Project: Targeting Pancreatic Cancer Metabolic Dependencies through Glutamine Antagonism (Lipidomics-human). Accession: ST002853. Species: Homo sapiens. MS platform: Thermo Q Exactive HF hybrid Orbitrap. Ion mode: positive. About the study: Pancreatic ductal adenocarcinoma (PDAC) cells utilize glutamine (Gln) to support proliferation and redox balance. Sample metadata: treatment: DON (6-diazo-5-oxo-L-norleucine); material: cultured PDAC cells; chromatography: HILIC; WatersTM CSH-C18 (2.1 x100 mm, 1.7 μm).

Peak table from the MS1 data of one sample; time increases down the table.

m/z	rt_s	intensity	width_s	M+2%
254.248	163	9.0e4	18	-
354.993	163	8.9e4	13	-
239.128	163	8.4e4	15	-
328.213	163	8.2e4	15	-
399.227	163	8.2e4	18	-
265.107	163	7.6e4	15	-
217.159	163	7.3e4	19	-
352.305	163	6.3e4	15	-
219.174	163	5.6e4	17	-
280.263	165	2.0e5	22	-
508.179	165	1.6e5	16	-
485.358	165	1.5e5	16	-
345.232	165	1.4e5	20	-
442.337	165	1.4e5	16	-
345.196	165	1.3e5	16	-
119.086	165	1.2e5	24	-
409.161	165	1.2e5	14	-
246.149	165	1.1e5	14	-
291.185	165	1.0e5	16	-
260.164	165	9.2e4	11	-
384.243	165	9.1e4	16	-
161.096	165	9.0e4	19	-
135.117	165	8.2e4	18	-
283.263	165	6.9e4	19	-
278.248	167	1.9e5	21	-
387.316	167	1.8e5	15	-
314.247	167	1.6e5	18	-
121.493	167	1.5e5	24	-
355.216	167	1.4e5	18	-
297.072	167	1.4e5	15	-
355.367	167	1.2e5	22	-
109.101	167	1.2e5	31	-
288.013	167	1.2e5	22	-
249.171	167	1.1e5	13	-
385.987	167	1.1e5	19	-
331.324	167	1.0e5	19	-
367.269	167	1.0e5	16	-
157.170	167	1.0e5	72	-
232.169	167	1.0e5	11	-
191.143	167	9.6e4	25	-
293.164	167	8.8e4	11	-
315.195	167	8.4e4	13	-
460.268	167	7.9e4	19	-
77.722	167	7.7e4	22	-
311.164	167	7.3e4	13	-
814.686	167	6.9e4	20	-
128.071	167	6.3e4	15	-
217.107	167	6.2e4	21	-
347.211	167	6.1e4	18	-
316.284	167	6.0e4	12	-
272.222	167	6.0e4	13	-
319.226	167	5.8e4	11	-
77.745	168	1.9e5	9	-
194.140	168	1.8e5	9	-
384.295	168	1.5e5	13	-
206.067	168	1.5e5	9	-
302.232	168	1.4e5	16	-
286.180	168	1.3e5	19	-
218.067	168	1.0e5	9	-
95.086	168	9.7e4	36	-
675.543	168	8.3e4	30	-
283.117	168	7.8e4	16	-
302.196	168	7.7e4	15	-
702.562	168	7.1e4	20	-
235.169	168	6.7e4	19	-
195.138	168	6.5e4	10	-
314.175	168	6.3e4	12	-
219.138	168	5.6e4	11	-
77.768	170	1.7e5	8	-
335.211	170	1.7e5	27	-
319.180	170	1.0e5	17	-
244.227	170	1.0e5	14	-
77.734	170	9.9e4	6	-
267.185	170	9.9e4	15	-
314.138	170	9.0e4	21	-
102.092	170	8.3e4	33	-
162.091	170	6.3e4	19	-
163.075	170	5.7e4	9	-
486.159	170	4.5e4	6	-
228.196	171	1.9e5	27	-
327.337	171	1.6e5	19	-
300.065	171	1.6e5	10	-
328.154	171	1.5e5	17	-
121.494	171	1.4e5	13	-
243.127	171	1.3e5	11	-
480.308	171	1.2e5	18	-
158.154	171	1.2e5	26	-
524.370	171	1.1e5	22	-
357.956	171	9.9e4	15	-
155.154	171	9.0e4	9	-
224.128	171	7.6e4	15	-
293.114	171	7.2e4	13	-
207.159	173	1.6e5	11	-
257.057	173	7.9e4	9	-
466.328	173	4.8e4	11	-
523.358	174	1.5e5	22	-
81.071	174	4.4e4	22	-
178.035	176	2.0e5	11	-
121.514	176	1.6e5	12	-
172.170	176	9.3e4	14	-
164.083	176	9.2e4	13	-
261.073	176	5.8e4	7	-
226.193	176	5.4e4	9	-
121.101	176	4.9e4	9	-
153.102	176	4.9e4	7	-
214.126	176	4.2e4	8	-
577.518	176	4.0e4	12	-
358.979	177	1.4e5	32	-
220.133	177	8.9e4	12	-
438.297	177	8.6e4	19	-
485.972	177	8.2e4	11	-
206.118	177	7.6e4	12	-
198.058	177	6.0e4	22	-
482.323	177	5.4e4	15	-
510.391	177	5.0e4	12	-
204.105	177	4.0e4	7	-
508.375	178	1.4e5	23	-
352.159	178	1.1e5	21	-
171.189	178	9.5e4	13	-
361.985	178	8.8e4	27	-
182.118	178	8.2e4	15	-
360.977	178	8.0e4	21	-
224.020	178	7.9e4	14	-
480.344	178	7.7e4	20	-
815.698	178	7.7e4	17	-
359.953	178	5.4e4	11	-
161.060	178	5.2e4	11	-
242.211	178	4.9e4	12	-
258.116	178	4.9e4	12	-
209.154	178	4.8e4	11	-
454.292	178	4.8e4	14	-
402.344	178	4.7e4	8	-
211.133	178	4.7e4	19	-
202.180	178	4.4e4	16	-
452.276	178	3.8e4	11	-
214.157	180	1.1e5	11	-
270.112	180	1.0e5	15	-
219.062	180	9.7e4	11	-
364.190	180	8.8e4	29	-
267.181	180	6.1e4	12	-
83.086	180	5.3e4	15	-
163.133	180	5.3e4	19	-
468.308	181	1.8e5	17	-
144.102	181	1.5e5	9	-
295.057	181	1.2e5	14	-
183.102	181	1.1e5	11	-
86.007	181	1.0e5	14	-
158.075	181	8.9e4	11	-
89.072	181	7.9e4	12	-
170.129	181	5.3e4	8	-
245.095	181	5.1e4	9	-
279.134	181	4.5e4	12	-
188.164	181	3.6e4	13	-
236.074	182	1.9e5	10	-
175.090	182	1.8e5	10	-
336.119	182	1.6e5	18	-
203.085	182	1.4e5	11	-
257.106	182	1.4e5	12	-
218.081	182	1.2e5	12	-
207.989	182	8.6e4	14	-
360.060	182	8.3e4	11	-
200.085	182	8.2e4	9	-
192.102	182	7.7e4	20	-
241.154	182	7.6e4	20	-
198.149	182	7.1e4	14	-
240.081	182	7.0e4	9	-
241.100	182	6.9e4	6	-
432.280	182	6.0e4	12	-
220.144	182	6.0e4	8	-
172.146	182	5.8e4	6	-
262.035	182	4.7e4	11	-
244.191	183	1.6e5	12	-
176.071	183	1.5e5	12	-
237.015	183	1.3e5	16	-
253.046	183	1.0e5	13	-
149.117	183	9.2e4	8	-
230.175	183	6.2e4	10	-
323.206	183	5.2e4	11	-
270.127	183	4.9e4	8	-
265.046	183	4.3e4	9	-
151.032	183	4.2e4	18	-
115.087	185	1.5e5	13	-
180.102	185	1.4e5	22	-
388.253	185	1.2e5	11	-
217.118	185	7.7e4	9	-
228.116	185	7.7e4	12	-
197.128	185	7.0e4	23	-
224.092	185	6.1e4	9	-
207.113	185	6.0e4	15	-
325.121	185	5.8e4	8	-
284.196	185	5.4e4	49	-
227.139	185	4.3e4	15	-
286.143	185	3.7e4	11	-
705.591	185	3.6e4	11	-
241.191	185	3.0e4	8	-
228.105	186	1.2e5	12	-
369.351	186	9.2e4	35	-
161.074	186	7.7e4	9	-
205.122	186	4.5e4	15	-
343.295	186	3.6e4	15	-
